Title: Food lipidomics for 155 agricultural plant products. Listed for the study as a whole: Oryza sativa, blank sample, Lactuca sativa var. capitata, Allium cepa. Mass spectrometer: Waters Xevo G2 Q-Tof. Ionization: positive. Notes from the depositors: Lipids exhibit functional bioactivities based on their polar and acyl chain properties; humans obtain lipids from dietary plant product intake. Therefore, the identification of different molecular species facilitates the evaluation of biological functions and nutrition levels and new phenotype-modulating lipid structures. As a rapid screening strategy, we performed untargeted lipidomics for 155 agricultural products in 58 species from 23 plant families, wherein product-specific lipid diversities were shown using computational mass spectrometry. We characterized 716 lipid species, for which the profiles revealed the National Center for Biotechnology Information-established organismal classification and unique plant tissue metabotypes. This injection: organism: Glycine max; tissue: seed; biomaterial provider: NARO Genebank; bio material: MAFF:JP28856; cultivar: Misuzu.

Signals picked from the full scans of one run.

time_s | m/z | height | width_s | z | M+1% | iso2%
4 | 211.091 | 7.7e2 | 2 | - | - | -
4 | 237.148 | 7.0e2 | 2 | - | - | -
4 | 115.073 | 9.4e2 | 1 | - | - | -
5 | 251.192 | 1.2e3 | 2 | - | - | -
5 | 271.192 | 1.2e3 | 1 | - | - | -
5 | 245.140 | 8.8e2 | 1 | - | - | -
5 | 190.962 | 6.5e2 | 2 | - | - | -
6 | 187.096 | 1.2e3 | 3 | - | - | -
6 | 143.067 | 7.5e2 | 2 | - | - | -
6 | 187.131 | 5.7e2 | 2 | - | - | -
6 | 248.157 | 6.3e2 | 2 | - | - | -
6 | 245.144 | 5.7e2 | 2 | - | - | -
6 | 177.126 | 5.6e2 | 2 | - | - | -
6 | 188.960 | 1.1e3 | 2 | - | - | -
6 | 239.123 | 9.0e2 | 4 | - | - | -
6 | 241.139 | 7.1e2 | 3 | - | - | -
7 | 271.151 | 9.5e2 | 2 | - | - | -
7 | 251.188 | 7.4e2 | 2 | - | - | -
7 | 255.193 | 6.3e2 | 4 | - | - | -
7 | 255.157 | 9.9e2 | 3 | - | - | -
7 | 280.164 | 8.4e2 | 1 | - | - | -
7 | 230.137 | 7.1e2 | 2 | - | - | -
7 | 251.170 | 6.7e2 | 2 | - | - | -
7 | 243.123 | 5.6e2 | 6 | - | - | -
7 | 139.111 | 5.7e2 | 1 | - | - | -
7 | 197.114 | 1.0e3 | 3 | - | - | -
7 | 185.116 | 1.0e3 | 5 | - | - | -
7 | 269.141 | 6.1e2 | 7 | - | - | -
7 | 272.151 | 5.7e2 | 4 | - | - | -
8 | 255.126 | 7.6e2 | 3 | - | - | -
8 | 269.172 | 7.1e2 | 2 | - | - | -
8 | 295.190 | 6.9e2 | 3 | - | - | -
8 | 251.184 | 1.0e3 | 3 | - | - | -
8 | 244.151 | 8.7e2 | 2 | - | - | -
8 | 149.932 | 1.7e3 | 7 | - | - | -
8 | 201.113 | 1.1e3 | 5 | - | - | -
8 | 209.116 | 1.1e3 | 4 | - | - | -
8 | 171.150 | 9.7e2 | 4 | - | - | -
8 | 153.091 | 8.3e2 | 4 | - | - | -
8 | 197.152 | 8.2e2 | 6 | - | - | -
8 | 179.102 | 7.5e2 | 2 | - | - | -
8 | 141.093 | 7.4e2 | 2 | - | - | -
8 | 245.138 | 6.3e2 | 2 | - | - | -
9 | 182.197 | 7.2e2 | 2 | - | - | -
9 | 149.930 | 1.4e3 | 2 | - | - | -
9 | 119.089 | 6.3e2 | 2 | - | - | -
9 | 181.123 | 5.8e2 | 5 | - | - | -
9 | 255.162 | 1.2e3 | 2 | - | - | -
9 | 193.117 | 6.3e2 | 3 | - | - | -
9 | 115.076 | 6.2e2 | 8 | - | - | -
10 | 229.144 | 1.2e3 | 4 | - | - | -
10 | 173.078 | 7.1e2 | 2 | - | - | -
10 | 260.149 | 1.2e3 | 6 | 1 | 21 | -
10 | 274.157 | 7.5e2 | 2 | - | - | -
10 | 241.143 | 8.5e2 | 4 | - | - | -
11 | 209.120 | 1.1e3 | 3 | - | - | -
11 | 157.085 | 1.1e3 | 7 | - | - | -
11 | 185.081 | 6.7e2 | 5 | - | - | -
11 | 267.146 | 6.6e2 | 5 | - | - | -
11 | 195.137 | 1.2e3 | 4 | - | - | -
11 | 223.133 | 9.6e2 | 2 | - | - | -
11 | 244.154 | 9.6e2 | 3 | - | - | -
11 | 179.108 | 9.5e2 | 3 | - | - | -
11 | 197.155 | 7.5e2 | 4 | - | - | -
11 | 199.095 | 6.4e2 | 5 | - | - | -
11 | 228.197 | 1.3e3 | 8 | - | - | -
11 | 269.136 | 6.9e2 | 5 | - | - | -
11 | 187.131 | 6.4e2 | 4 | - | - | -
11 | 137.094 | 6.4e2 | 2 | - | - | -
12 | 243.120 | 8.3e2 | 1 | - | - | -
12 | 190.958 | 1.6e3 | 9 | - | - | -
12 | 197.118 | 1.2e3 | 1 | - | - | -
12 | 239.128 | 8.8e2 | 4 | - | - | -
12 | 199.098 | 7.2e2 | 1 | - | - | -
12 | 111.077 | 6.9e2 | 4 | - | - | -
12 | 185.113 | 7.7e2 | 2 | - | - | -
12 | 199.133 | 6.3e2 | 3 | - | - | -
12 | 171.153 | 6.2e2 | 1 | - | - | -
12 | 229.141 | 1.3e3 | 5 | - | - | -
12 | 205.086 | 1.0e3 | 7 | - | - | -
12 | 171.103 | 9.7e2 | 13 | - | - | -
12 | 141.090 | 9.0e2 | 10 | - | - | -
12 | 288.182 | 8.1e2 | 5 | - | - | -
12 | 243.160 | 5.9e2 | 6 | - | - | -
13 | 121.102 | 6.0e2 | 4 | - | - | -
13 | 318.194 | 7.1e2 | 4 | - | - | -
13 | 193.125 | 6.9e2 | 12 | - | - | -
13 | 285.168 | 6.1e2 | 8 | - | - | -
14 | 299.093 | 6.7e2 | 6 | - | - | -
15 | 127.038 | 2.2e3 | 6 | - | - | -
15 | 267.098 | 1.8e3 | 7 | - | - | -
15 | 343.121 | 1.3e3 | 7 | - | - | -
15 | 239.070 | 7.6e2 | 5 | - | - | -
15 | 297.109 | 7.3e2 | 5 | - | - | -
15 | 285.119 | 6.3e2 | 7 | - | - | -
16 | 519.112 | 1.7e3 | 7 | - | - | -
16 | 145.049 | 1.4e3 | 7 | - | - | -
16 | 163.062 | 1.1e3 | 4 | - | - | -
16 | 134.117 | 9.5e2 | 8 | - | - | -
16 | 198.095 | 8.2e2 | 4 | - | - | -
16 | 295.145 | 7.9e2 | 4 | - | - | -
16 | 503.112 | 6.2e2 | 4 | - | - | -
17 | 170.082 | 1.9e3 | 4 | - | - | -
17 | 157.084 | 1.6e3 | 7 | - | - | -
17 | 135.101 | 1.3e3 | 5 | - | - | -
17 | 132.104 | 1.1e3 | 5 | - | - | -
18 | 172.133 | 2.0e3 | 5 | - | - | -
18 | 475.124 | 1.3e3 | 7 | - | - | -
18 | 117.092 | 7.6e2 | 9 | - | - | -
18 | 215.123 | 6.6e2 | 11 | - | - | -
20 | 197.117 | 2.0e3 | 8 | - | - | -
20 | 251.186 | 1.9e3 | 7 | - | - | -
20 | 193.142 | 1.0e3 | 7 | - | - | -
20 | 274.162 | 8.3e2 | 13 | - | - | -
20 | 207.142 | 7.9e2 | 7 | - | - | -
20 | 171.105 | 7.1e2 | 9 | - | - | -
20 | 273.069 | 6.9e2 | 10 | - | - | -
20 | 204.125 | 6.4e2 | 13 | - | - | -
20 | 209.158 | 6.1e2 | 9 | - | - | -
21 | 213.149 | 1.4e3 | 16 | - | - | -
21 | 239.083 | 9.6e2 | 8 | - | - | -
21 | 169.123 | 9.6e2 | 9 | - | - | -
21 | 127.075 | 9.4e2 | 4 | - | - | -
21 | 173.113 | 9.1e2 | 7 | - | - | -
21 | 199.138 | 8.0e2 | 7 | - | - | -
21 | 217.110 | 7.5e2 | 4 | - | - | -
21 | 153.129 | 7.5e2 | 3 | - | - | -
21 | 182.193 | 7.2e2 | 9 | - | - | -
21 | 109.101 | 6.5e2 | 7 | - | - | -
21 | 179.108 | 5.7e2 | 9 | - | - | -
21 | 163.135 | 1.9e3 | 4 | - | - | -
21 | 267.153 | 1.2e3 | 10 | - | - | -
21 | 115.079 | 1.2e3 | 6 | - | - | -
21 | 269.175 | 9.3e2 | 6 | - | - | -
21 | 225.149 | 8.3e2 | 11 | - | - | -
22 | 201.108 | 8.0e2 | 5 | - | - | -
22 | 241.143 | 7.3e2 | 19 | - | - | -
23 | 185.118 | 2.0e3 | 5 | - | - | -
23 | 277.053 | 1.3e3 | 7 | - | - | -
23 | 229.146 | 1.2e3 | 6 | - | - | -
24 | 226.183 | 1.4e3 | 6 | - | - | -
24 | 170.129 | 1.3e3 | 9 | - | - | -
24 | 225.115 | 1.0e3 | 5 | - | - | -
25 | 244.191 | 1.3e3 | 6 | - | - | -
25 | 229.107 | 7.5e2 | 3 | - | - | -
25 | 241.148 | 6.2e2 | 8 | - | - | -
25 | 205.144 | 1.6e3 | 5 | - | - | -
25 | 260.146 | 9.9e2 | 9 | - | - | -
25 | 157.090 | 9.6e2 | 6 | - | - | -
25 | 237.149 | 8.3e2 | 4 | - | - | -
25 | 243.122 | 7.8e2 | 9 | - | - | -
25 | 239.134 | 7.0e2 | 8 | - | - | -
25 | 225.187 | 6.9e2 | 5 | - | - | -
25 | 272.155 | 6.6e2 | 15 | - | - | -
25 | 223.133 | 6.3e2 | 3 | - | - | -
25 | 295.183 | 5.7e2 | 5 | - | - | -
25 | 269.174 | 5.6e2 | 5 | - | - | -
26 | 279.159 | 2.0e3 | 6 | - | - | -
26 | 139.077 | 1.0e3 | 6 | - | - | -
26 | 129.103 | 9.1e2 | 11 | - | - | -
26 | 141.094 | 8.1e2 | 12 | - | - | -
26 | 249.146 | 8.0e2 | 5 | - | - | -
26 | 113.059 | 7.2e2 | 5 | - | - | -
26 | 183.139 | 7.2e2 | 16 | - | - | -
26 | 185.078 | 1.1e3 | 2 | - | - | -
26 | 251.173 | 9.7e2 | 3 | - | - | -
26 | 187.098 | 8.4e2 | 6 | - | - | -
26 | 193.122 | 6.9e2 | 1 | - | - | -
26 | 181.125 | 6.0e2 | 14 | - | - | -
26 | 257.139 | 5.8e2 | 6 | - | - | -
26 | 274.159 | 8.9e2 | 7 | - | - | -
26 | 169.121 | 6.0e2 | 2 | - | - | -
26 | 251.190 | 5.6e2 | 2 | - | - | -
26 | 255.123 | 1.1e3 | 7 | - | - | -
26 | 239.163 | 7.9e2 | 2 | - | - | -
26 | 285.172 | 7.4e2 | 3 | - | - | -
27 | 123.079 | 1.1e3 | 2 | - | - | -
27 | 205.088 | 1.0e3 | 7 | - | - | -
27 | 262.166 | 9.5e2 | 6 | - | - | -
27 | 137.099 | 8.2e2 | 2 | - | - | -
27 | 193.127 | 6.1e2 | 2 | - | - | -
27 | 260.150 | 1.4e3 | 6 | - | - | -
27 | 197.115 | 9.1e2 | 2 | - | - | -
27 | 271.193 | 7.9e2 | 2 | - | - | -
27 | 211.171 | 7.6e2 | 6 | - | - | -
27 | 223.171 | 5.9e2 | 2 | - | - | -
27 | 199.099 | 5.8e2 | 3 | - | - | -
27 | 229.142 | 1.4e3 | 1 | - | - | -
27 | 170.127 | 1.1e3 | 2 | - | - | -
27 | 269.139 | 8.9e2 | 7 | - | - | -
27 | 274.164 | 7.4e2 | 2 | - | - | -
27 | 223.094 | 6.7e2 | 6 | - | - | -
27 | 271.151 | 6.6e2 | 1 | - | - | -
27 | 125.099 | 5.8e2 | 3 | - | - | -
27 | 304.172 | 5.6e2 | 4 | - | - | -
27 | 195.138 | 1.3e3 | 6 | - | - | -
27 | 244.156 | 1.3e3 | 5 | - | - | -
27 | 246.172 | 1.1e3 | 10 | - | - | -
27 | 197.154 | 8.6e2 | 4 | - | - | -
27 | 211.168 | 6.3e2 | 2 | - | - | -
27 | 165.093 | 5.8e2 | 3 | - | - | -
28 | 170.131 | 1.2e3 | 2 | - | - | -
28 | 153.092 | 1.0e3 | 2 | - | - | -
28 | 169.124 | 7.1e2 | 8 | - | - | -
28 | 257.135 | 6.0e2 | 6 | - | - | -
28 | 177.054 | 1.5e3 | 2 | - | - | -
28 | 171.102 | 1.1e3 | 11 | - | - | -
28 | 262.163 | 1.1e3 | 2 | - | - | -
28 | 197.120 | 9.9e2 | 2 | - | - | -
28 | 288.183 | 8.8e2 | 4 | - | - | -
28 | 243.126 | 7.8e2 | 2 | - | - | -
28 | 255.127 | 7.1e2 | 3 | - | - | -
28 | 125.095 | 6.1e2 | 2 | - | - | -
28 | 177.056 | 1.6e3 | 6 | - | - | -
28 | 271.188 | 7.3e2 | 2 | - | - | -
28 | 101.059 | 6.5e2 | 1 | - | - | -
29 | 279.162 | 2.1e3 | 5 | - | - | -
29 | 188.959 | 1.6e3 | 12 | - | - | -
29 | 190.957 | 1.1e3 | 3 | - | - | -
29 | 253.145 | 9.8e2 | 3 | - | - | -
29 | 269.133 | 8.6e2 | 2 | - | - | -
29 | 1091.545 | 5.9e2 | 6 | - | - | -
29 | 223.135 | 5.8e2 | 1 | - | - | -
29 | 283.158 | 5.6e2 | 3 | - | - | -
29 | 149.932 | 1.8e3 | 37 | - | - | -
29 | 195.130 | 1.6e3 | 1 | - | - | -
29 | 391.289 | 7.9e2 | 3 | - | - | -
29 | 275.209 | 7.2e2 | 3 | - | - | -
29 | 225.185 | 6.6e2 | 3 | - | - | -
29 | 227.202 | 6.3e2 | 3 | - | - | -
29 | 193.139 | 6.0e2 | 1 | - | - | -
29 | 167.107 | 1.1e3 | 18 | - | - | -
29 | 239.136 | 8.8e2 | 2 | - | - | -
29 | 173.081 | 7.8e2 | 3 | - | - | -
29 | 121.103 | 5.9e2 | 1 | - | - | -
29 | 199.181 | 1.1e3 | 4 | - | - | -
29 | 139.051 | 9.7e2 | 14 | - | - | -
29 | 199.097 | 8.6e2 | 1 | - | - | -
29 | 318.191 | 8.3e2 | 5 | - | - | -
29 | 269.138 | 8.0e2 | 2 | - | - | -
30 | 229.145 | 2.0e3 | 3 | - | - | -
30 | 179.107 | 1.0e3 | 4 | - | - | -
30 | 211.130 | 1.7e3 | 3 | - | - | -
30 | 1070.566 | 1.3e3 | 3 | - | - | -
30 | 129.104 | 7.2e2 | 2 | - | - | -
30 | 195.104 | 8.6e2 | 4 | - | - | -
30 | 253.141 | 8.3e2 | 10 | - | - | -
30 | 215.124 | 7.0e2 | 1 | - | - | -
30 | 229.109 | 6.9e2 | 5 | - | - | -
30 | 302.159 | 5.9e2 | 6 | - | - | -
30 | 183.103 | 2.2e3 | 26 | - | - | -
30 | 213.148 | 1.1e3 | 2 | - | - | -
30 | 253.182 | 8.4e2 | 2 | - | - | -
30 | 235.132 | 6.5e2 | 2 | - | - | -
31 | 262.165 | 8.4e2 | 3 | - | - | -
31 | 251.191 | 8.3e2 | 3 | - | - | -
31 | 328.219 | 8.3e2 | 2 | - | - | -
31 | 272.186 | 7.4e2 | 5 | - | - | -
31 | 256.160 | 6.6e2 | 3 | - | - | -
31 | 251.160 | 5.9e2 | 2 | - | - | -
31 | 251.134 | 5.8e2 | 2 | - | - | -
31 | 157.086 | 1.1e3 | 11 | - | - | -
31 | 1039.528 | 7.9e2 | 2 | - | - | -
31 | 1039.554 | 7.9e2 | 2 | - | - | -
31 | 243.157 | 7.7e2 | 3 | - | - | -
31 | 391.282 | 7.1e2 | 1 | - | - | -
31 | 227.168 | 6.5e2 | 1 | - | - | -
31 | 211.095 | 6.1e2 | 2 | - | - | -
31 | 257.140 | 6.1e2 | 3 | - | - | -
32 | 205.086 | 8.6e2 | 2 | - | - | -
32 | 199.094 | 6.6e2 | 2 | - | - | -
32 | 285.171 | 5.7e2 | 2 | - | - | -
32 | 187.096 | 7.5e2 | 4 | - | - | -
32 | 269.170 | 7.4e2 | 2 | - | - | -
32 | 215.165 | 5.6e2 | 2 | - | - | -
32 | 170.127 | 2.0e3 | 2 | - | - | -
32 | 188.962 | 1.1e3 | 2 | - | - | -
32 | 209.116 | 9.5e2 | 8 | - | - | -
32 | 1070.555 | 1.7e3 | 8 | 1 | 35 | -
32 | 185.081 | 9.4e2 | 2 | - | - | -
32 | 230.142 | 6.4e2 | 1 | - | - | -
33 | 213.115 | 1.7e3 | 2 | - | - | -
33 | 246.169 | 8.2e2 | 3 | - | - | -
33 | 195.122 | 8.0e2 | 3 | - | - | -
33 | 225.150 | 7.3e2 | 5 | - | - | -
33 | 164.959 | 6.4e2 | 2 | - | - | -
33 | 195.144 | 6.4e2 | 4 | - | - | -
33 | 241.108 | 5.7e2 | 5 | - | - | -
33 | 171.146 | 1.3e3 | 3 | - | - | -
33 | 209.120 | 1.1e3 | 10 | - | - | -
33 | 274.166 | 9.3e2 | 11 | - | - | -
33 | 101.062 | 8.1e2 | 3 | - | - | -
33 | 157.089 | 7.9e2 | 2 | - | - | -
33 | 179.106 | 7.9e2 | 6 | - | - | -
33 | 213.148 | 7.7e2 | 2 | - | - | -
34 | 1070.539 | 1.0e3 | 6 | - | - | -
34 | 267.158 | 9.9e2 | 2 | - | - | -
34 | 227.203 | 7.9e2 | 5 | - | - | -
34 | 199.176 | 7.6e2 | 3 | - | - | -
34 | 165.092 | 5.8e2 | 6 | - | - | -
34 | 193.120 | 1.0e3 | 3 | - | - | -
34 | 201.114 | 1.4e3 | 9 | - | - | -
34 | 253.142 | 1.1e3 | 2 | - | - | -
34 | 1039.558 | 1.0e3 | 2 | 1 | 64 | -
34 | 288.183 | 9.9e2 | 4 | - | - | -
34 | 137.094 | 8.8e2 | 3 | - | - | -
34 | 183.141 | 6.2e2 | 4 | - | - | -
34 | 334.187 | 6.0e2 | 2 | - | - | -
34 | 244.155 | 8.6e2 | 6 | - | - | -
34 | 229.106 | 6.9e2 | 5 | - | - | -
34 | 300.179 | 6.0e2 | 2 | - | - | -
35 | 249.206 | 1.6e3 | 5 | - | - | -
35 | 391.288 | 7.7e2 | 5 | - | - | -
35 | 255.196 | 6.4e2 | 5 | - | - | -
35 | 285.175 | 5.8e2 | 3 | - | - | -
35 | 923.484 | 5.7e2 | 3 | - | - | -
35 | 199.097 | 5.9e2 | 3 | - | - | -
35 | 213.116 | 1.2e3 | 2 | - | - | -
35 | 269.177 | 8.3e2 | 6 | - | - | -
36 | 302.198 | 1.3e3 | 2 | - | - | -
36 | 260.150 | 1.2e3 | 2 | - | - | -
36 | 119.090 | 1.1e3 | 5 | - | - | -
36 | 113.059 | 8.9e2 | 5 | - | - | -
36 | 197.156 | 7.6e2 | 2 | - | - | -
36 | 213.152 | 6.5e2 | 2 | - | - | -
36 | 276.144 | 6.0e2 | 5 | - | - | -
36 | 157.089 | 1.2e3 | 2 | - | - | -
36 | 251.184 | 1.2e3 | 2 | - | - | -
36 | 187.098 | 9.0e2 | 4 | - | - | -
36 | 269.147 | 8.4e2 | 2 | - | - | -
36 | 193.143 | 7.7e2 | 1 | - | - | -
36 | 262.167 | 6.9e2 | 3 | - | - | -
36 | 181.087 | 6.9e2 | 1 | - | - | -
36 | 211.099 | 8.9e2 | 3 | - | - | -
36 | 237.148 | 7.8e2 | 10 | - | - | -
36 | 225.146 | 7.4e2 | 4 | - | - | -
37 | 205.087 | 8.3e2 | 3 | - | - | -
37 | 253.183 | 8.2e2 | 3 | - | - | -
37 | 197.117 | 7.7e2 | 3 | - | - | -
37 | 199.100 | 6.7e2 | 3 | - | - | -
37 | 197.154 | 6.4e2 | 5 | - | - | -
37 | 109.060 | 5.8e2 | 3 | - | - | -
37 | 225.112 | 1.1e3 | 10 | - | - | -
37 | 269.250 | 8.2e2 | 3 | - | - | -
37 | 165.091 | 7.7e2 | 3 | - | - | -
37 | 220.112 | 5.9e2 | 3 | - | - | -
37 | 188.959 | 1.3e3 | 8 | - | - | -
37 | 171.152 | 8.4e2 | 3 | - | - | -
37 | 251.155 | 6.8e2 | 2 | - | - | -
38 | 213.112 | 1.5e3 | 8 | - | - | -
38 | 260.148 | 1.1e3 | 2 | - | - | -
38 | 167.104 | 1.0e3 | 2 | - | - | -
38 | 121.101 | 6.3e2 | 3 | - | - | -
38 | 183.143 | 6.2e2 | 2 | - | - | -
38 | 215.128 | 7.7e2 | 4 | - | - | -
38 | 235.135 | 6.2e2 | 4 | - | - | -
38 | 1039.540 | 1.4e3 | 5 | 1 | 54 | -
38 | 281.149 | 5.9e2 | 2 | - | - | -
38 | 187.127 | 5.6e2 | 1 | - | - | -
39 | 271.151 | 1.0e3 | 3 | - | - | -
39 | 391.277 | 8.1e2 | 2 | - | - | -
39 | 111.083 | 7.2e2 | 2 | - | - | -
39 | 244.159 | 8.6e2 | 4 | - | - | -
39 | 155.072 | 8.2e2 | 2 | - | - | -
39 | 1069.533 | 6.8e2 | 2 | - | - | -
39 | 234.138 | 5.7e2 | 3 | - | - | -
39 | 237.143 | 6.9e2 | 4 | - | - | -
39 | 241.145 | 1.1e3 | 7 | - | - | -
39 | 211.096 | 1.1e3 | 4 | - | - | -
39 | 193.120 | 9.8e2 | 6 | - | - | -
39 | 227.091 | 9.4e2 | 3 | - | - | -
39 | 113.063 | 5.7e2 | 3 | - | - | -
40 | 195.138 | 1.1e3 | 5 | - | - | -
40 | 204.131 | 7.6e2 | 3 | - | - | -
40 | 255.122 | 7.5e2 | 2 | - | - | -
40 | 225.153 | 8.0e2 | 5 | - | - | -
40 | 139.048 | 7.7e2 | 2 | - | - | -
40 | 213.149 | 1.0e3 | 5 | - | - | -
40 | 193.125 | 6.7e2 | 5 | - | - | -
40 | 183.139 | 5.7e2 | 2 | - | - | -
41 | 288.181 | 1.2e3 | 3 | - | - | -
41 | 288.294 | 9.6e2 | 2 | - | - | -
41 | 129.101 | 9.2e2 | 14 | - | - | -
41 | 185.118 | 9.1e2 | 6 | - | - | -
41 | 267.159 | 7.9e2 | 6 | - | - | -
41 | 253.179 | 7.1e2 | 3 | - | - | -
41 | 218.140 | 7.0e2 | 3 | - | - | -
41 | 246.172 | 1.5e3 | 4 | - | - | -
41 | 260.151 | 1.0e3 | 2 | - | - | -
41 | 262.167 | 9.1e2 | 3 | - | - | -
41 | 199.096 | 7.0e2 | 4 | - | - | -
41 | 237.188 | 6.8e2 | 4 | - | - | -
41 | 318.193 | 6.2e2 | 3 | - | - | -
41 | 214.114 | 5.6e2 | 3 | - | - | -
41 | 188.961 | 1.0e3 | 2 | - | - | -
41 | 290.190 | 6.1e2 | 2 | - | - | -
41 | 269.179 | 5.9e2 | 3 | - | - | -
41 | 171.144 | 1.5e3 | 3 | - | - | -
41 | 157.086 | 1.1e3 | 5 | - | - | -
41 | 279.192 | 6.7e2 | 2 | - | - | -
